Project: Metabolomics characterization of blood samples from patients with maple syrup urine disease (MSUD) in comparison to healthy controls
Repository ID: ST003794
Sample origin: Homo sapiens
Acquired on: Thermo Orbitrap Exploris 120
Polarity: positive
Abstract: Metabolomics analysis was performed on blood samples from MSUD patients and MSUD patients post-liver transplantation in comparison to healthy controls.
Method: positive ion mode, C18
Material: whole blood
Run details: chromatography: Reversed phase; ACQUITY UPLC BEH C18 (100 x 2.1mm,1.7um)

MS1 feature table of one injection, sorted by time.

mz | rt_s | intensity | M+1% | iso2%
620.4349 | 374 | 2.8e6 | - | -
360.3615 | 374 | 2.4e6 | - | -
664.4609 | 374 | 2.2e6 | - | -
85.0782 | 374 | 2.1e6 | - | -
249.1844 | 374 | 1.8e6 | - | -
270.2422 | 374 | 1.3e6 | - | -
625.3909 | 374 | 1.1e6 | - | -
312.3254 | 374 | 1.1e6 | - | -
368.3516 | 374 | 9.6e5 | - | -
414.3566 | 374 | 1.2e7 | 29 | -
286.3097 | 374 | 6.1e6 | 25 | -
428.3808 | 374 | 5.0e6 | 24 | -
576.4089 | 374 | 2.6e6 | - | -
470.3831 | 374 | 1.3e6 | - | -
79.0547 | 374 | 1.1e6 | - | -
399.1771 | 375 | 6.3e6 | 19 | -
378.2477 | 375 | 4.3e6 | - | -
259.1530 | 375 | 2.4e6 | - | -
129.0182 | 375 | 1.8e6 | - | -
315.1948 | 375 | 1.7e6 | - | -
268.2994 | 375 | 1.7e6 | - | -
581.3647 | 375 | 9.0e5 | - | -
191.0699 | 375 | 1.0e7 | 13 | -
205.0856 | 375 | 8.7e6 | 13 | -
121.0284 | 375 | 6.6e6 | - | -
212.2005 | 375 | 5.5e6 | - | -
167.0336 | 375 | 5.0e6 | - | -
190.0496 | 375 | 4.8e6 | - | -
84.0785 | 375 | 2.9e6 | - | -
532.3827 | 375 | 2.5e6 | - | -
537.3378 | 375 | 1.8e6 | - | -
224.2004 | 375 | 1.8e6 | - | -
139.0388 | 375 | 1.4e6 | - | -
123.9407 | 375 | 1.3e6 | - | -
342.1668 | 375 | 1.3e6 | - | -
687.2123 | 375 | 1.1e6 | - | -
324.2150 | 375 | 8.9e5 | - | -
282.2717 | 376 | 5.4e6 | - | -
493.3118 | 376 | 2.5e6 | - | -
488.3573 | 376 | 2.3e6 | - | -
